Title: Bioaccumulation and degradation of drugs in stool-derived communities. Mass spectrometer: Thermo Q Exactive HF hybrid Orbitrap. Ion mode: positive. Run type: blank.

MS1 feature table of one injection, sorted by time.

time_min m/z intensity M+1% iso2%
1.06 246.170 5.8e4 - -
1.07 565.567 3.7e5 - -
1.07 251.047 8.9e4 - -
1.07 449.814 8.8e4 - -
1.07 171.993 8.0e4 - -
1.07 194.118 7.5e4 - -
1.07 224.988 7.2e4 - -
1.07 190.123 7.0e4 - -
1.07 254.161 6.2e4 - -
1.07 310.855 5.5e4 - -
1.07 153.066 4.7e4 - -
1.08 128.107 5.1e5 - -
1.08 318.908 8.9e4 - -
1.08 98.962 8.2e4 - -
1.08 120.026 8.1e4 - -
1.08 304.916 7.6e4 - -
1.08 170.961 7.1e4 - -
1.08 197.167 6.6e4 - -
1.08 103.055 6.6e4 - -
1.08 152.107 6.4e4 - -
1.08 287.980 6.0e4 - -
1.08 148.112 5.2e4 - -
1.08 216.096 1.5e5 - -
1.08 214.147 1.1e5 - -
1.08 69.070 8.9e4 - -
1.08 209.154 8.1e4 - -
1.08 235.154 7.1e4 - -
1.08 207.159 7.0e4 - -
1.08 256.175 6.9e4 - -
1.08 173.128 6.4e4 - -
1.08 226.180 6.0e4 - -
1.08 282.911 5.9e4 - -
1.08 178.086 5.6e4 - -
1.08 171.113 5.2e4 - -
1.09 182.962 7.4e4 - -
1.10 128.107 4.4e5 - -
1.10 110.522 2.4e5 - -
1.10 437.796 1.3e5 - -
1.10 232.027 8.6e4 - -
1.10 345.848 8.3e4 - -
1.10 168.138 6.3e4 - -
1.11 189.142 2.1e5 - -
1.11 395.796 7.5e4 - -
1.11 357.877 7.3e4 - -
1.11 112.112 6.5e4 - -
1.11 112.956 5.3e4 - -
1.11 142.962 2.4e5 - -
1.11 320.884 1.7e5 - -
1.11 77.039 1.4e5 - -
1.11 99.014 1.1e5 - -
1.11 249.206 7.1e4 - -
1.11 328.892 5.5e4 - -
1.11 156.102 5.0e4 - -
1.11 337.121 4.3e4 - -
1.12 372.978 1.2e5 - -
1.12 139.073 9.5e4 - -
1.12 394.353 8.0e4 - -
1.12 158.972 7.1e4 - -
1.12 81.045 6.8e4 - -
1.12 187.144 6.7e4 - -
1.12 205.086 6.5e4 - -
1.12 157.097 6.4e4 - -
1.12 190.967 6.0e4 - -
1.12 112.087 5.1e4 - -
1.13 88.040 1.0e5 - -
1.13 107.518 6.5e4 - -
1.13 330.264 6.0e4 - -
1.13 212.164 5.1e4 - -
1.13 155.994 5.1e4 - -
1.13 182.941 1.2e5 - -
1.13 139.087 8.2e4 - -
1.13 215.118 6.1e4 - -
1.13 190.979 5.3e4 - -
1.14 209.946 3.4e5 - -
1.14 272.151 8.4e4 - -
1.14 263.058 8.0e4 - -
1.14 295.871 6.3e4 - -
1.14 174.957 6.3e4 - -
1.14 183.001 5.7e4 - -
1.15 380.337 7.3e4 - -
1.15 149.117 5.5e4 - -
1.15 99.014 1.3e5 - -
1.15 208.154 1.2e5 - -
1.15 115.095 1.2e5 - -
1.15 219.157 8.4e4 - -
1.15 194.081 6.6e4 - -
1.15 350.327 5.5e4 - -
1.16 182.154 4.2e5 - -
1.16 165.114 2.1e5 - -
1.16 137.107 1.4e5 - -
1.16 99.092 1.2e5 - -
1.16 460.270 1.0e5 - -
1.16 196.119 9.6e4 - -
1.16 116.082 9.1e4 - -
1.16 132.066 7.8e4 - -
1.16 391.284 6.9e4 - -
1.16 181.134 6.3e4 - -
1.16 183.010 6.0e4 - -
1.16 159.149 6.0e4 - -
1.16 277.191 5.5e4 - -
